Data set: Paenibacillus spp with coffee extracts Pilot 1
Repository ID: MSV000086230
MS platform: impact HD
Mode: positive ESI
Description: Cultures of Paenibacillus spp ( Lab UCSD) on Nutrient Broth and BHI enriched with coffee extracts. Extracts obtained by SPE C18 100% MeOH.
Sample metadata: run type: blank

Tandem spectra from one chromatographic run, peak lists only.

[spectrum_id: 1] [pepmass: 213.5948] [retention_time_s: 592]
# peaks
70.0257 ... 17
72.8977 ... 3
83.0234 ... 11
93.0099 ... 9
95.0267 ... 4
98.0262 ... 4
110.0391 ... 100
111.0409 ... 7
112.0556 ... 4
114.9167 ... 3
120.0245 ... 3
131.9201 ... 2
132.9292 ... 28
141.0737 ... 3
142.9256 ... 6
149.9331 ... 3
150.9417 ... 21
152.0450 ... 4
154.0473 ... 3
156.0509 ... 20
162.0766 ... 12
168.9558 ... 3
169.0744 ... 3
185.0804 ... 3
191.9498 ... 3
207.1034 ... 4
211.0986 ... 8
211.1217 ... 3
END

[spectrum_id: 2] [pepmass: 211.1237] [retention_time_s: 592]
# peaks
70.0255 ... 35
81.0081 ... 7
83.0239 ... 12
86.0621 ... 5
93.0094 ... 22
95.0252 ... 8
98.0263 ... 18
110.0385 ... 100
111.0428 ... 5
114.0606 ... 8
115.0544 ... 4
120.0250 ... 4
130.9319 ... 3
132.9286 ... 19
137.0444 ... 3
138.0997 ... 25
141.0753 ... 4
142.9258 ... 4
150.9409 ... 15
152.0452 ... 5
154.0469 ... 34
155.1270 ... 5
156.0507 ... 13
162.0769 ... 11
183.1250 ... 8
195.0630 ... 6
207.1045 ... 4
211.1228 ... 17
END

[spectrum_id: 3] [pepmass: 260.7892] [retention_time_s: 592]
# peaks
70.0256 ... 17
83.0238 ... 7
93.0097 ... 5
95.0278 ... 3
98.9411 ... 60
104.0325 ... 8
110.0386 ... 100
111.0429 ... 10
112.0545 ... 11
116.9546 ... 24
120.0237 ... 3
130.9715 ... 13
134.9672 ... 9
140.0528 ... 4
148.9852 ... 4
155.0643 ... 3
156.0509 ... 43
158.9702 ... 8
162.0781 ... 25
166.0361 ... 6
176.9829 ... 8
190.0795 ... 3
194.9933 ... 4
207.1048 ... 15
217.0883 ... 8
235.1001 ... 19
249.1290 ... 4
253.1120 ... 3
END

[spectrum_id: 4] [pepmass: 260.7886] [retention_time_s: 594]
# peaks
70.0263 ... 18
93.0091 ... 4
95.0256 ... 6
98.9412 ... 63
110.0386 ... 100
111.0444 ... 7
112.0545 ... 9
116.9548 ... 25
130.9718 ... 12
134.9666 ... 14
139.0702 ... 5
148.9850 ... 10
156.0497 ... 37
157.0548 ... 3
157.0789 ... 4
157.9860 ... 4
158.9716 ... 11
162.0766 ... 10
166.0334 ... 6
166.9972 ... 5
189.0916 ... 3
190.0716 ... 5
194.9944 ... 8
207.1014 ... 11
217.0885 ... 5
232.1020 ... 3
235.1005 ... 28
253.1158 ... 5
END

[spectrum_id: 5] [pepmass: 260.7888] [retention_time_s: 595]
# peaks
70.0254 ... 12
83.0243 ... 7
93.0099 ... 6
95.0257 ... 4
98.9413 ... 64
104.0334 ... 4
110.0388 ... 100
111.0443 ... 7
112.0549 ... 8
116.9537 ... 20
130.9721 ... 9
134.9668 ... 12
148.9859 ... 9
152.9789 ... 5
156.0502 ... 32
157.0517 ... 4
158.9733 ... 4
162.0767 ... 22
166.0360 ... 6
166.9993 ... 6
176.9847 ... 7
189.0925 ... 5
190.0742 ... 5
194.9956 ... 7
207.1013 ... 11
217.0906 ... 6
235.1012 ... 21
253.1119 ... 4
END

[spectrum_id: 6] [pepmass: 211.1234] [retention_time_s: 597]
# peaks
70.0261 ... 43
72.8981 ... 13
81.0072 ... 12
82.0161 ... 6
83.0231 ... 25
86.0596 ... 14
90.9126 ... 9
93.0093 ... 21
95.0258 ... 10
98.0252 ... 32
110.0391 ... 100
111.0415 ... 6
114.0598 ... 14
114.9170 ... 5
125.0413 ... 5
126.0478 ... 5
132.9287 ... 48
138.0986 ... 40
140.1154 ... 5
148.9463 ... 7
150.9424 ... 33
152.0444 ... 8
153.0405 ... 9
154.0470 ... 64
156.0499 ... 11
162.0750 ... 8
183.1264 ... 18
211.1223 ... 35
END

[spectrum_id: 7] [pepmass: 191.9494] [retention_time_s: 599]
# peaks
72.8992 ... 3
83.0235 ... 6
98.9418 ... 8
109.0079 ... 5
110.0391 ... 24
116.9551 ... 2
123.0105 ... 11
130.9720 ... 3
132.9296 ... 5
138.0376 ... 100
148.9454 ... 3
150.9419 ... 4
END

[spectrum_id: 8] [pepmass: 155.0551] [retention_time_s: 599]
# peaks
70.0254 ... 13
70.9185 ... 12
72.8983 ... 100
74.8974 ... 8
82.0293 ... 13
90.9118 ... 18
98.9417 ... 5
108.9248 ... 6
127.0631 ... 5
132.9291 ... 18
150.9411 ... 29
155.0546 ... 18
END

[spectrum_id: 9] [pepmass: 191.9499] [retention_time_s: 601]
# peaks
69.0056 ... 3
72.9002 ... 2
83.0237 ... 6
93.0103 ... 2
98.0303 ... 2
98.9413 ... 5
110.0389 ... 30
123.0125 ... 17
130.9717 ... 3
132.9302 ... 5
138.0381 ... 100
148.9438 ... 2
END
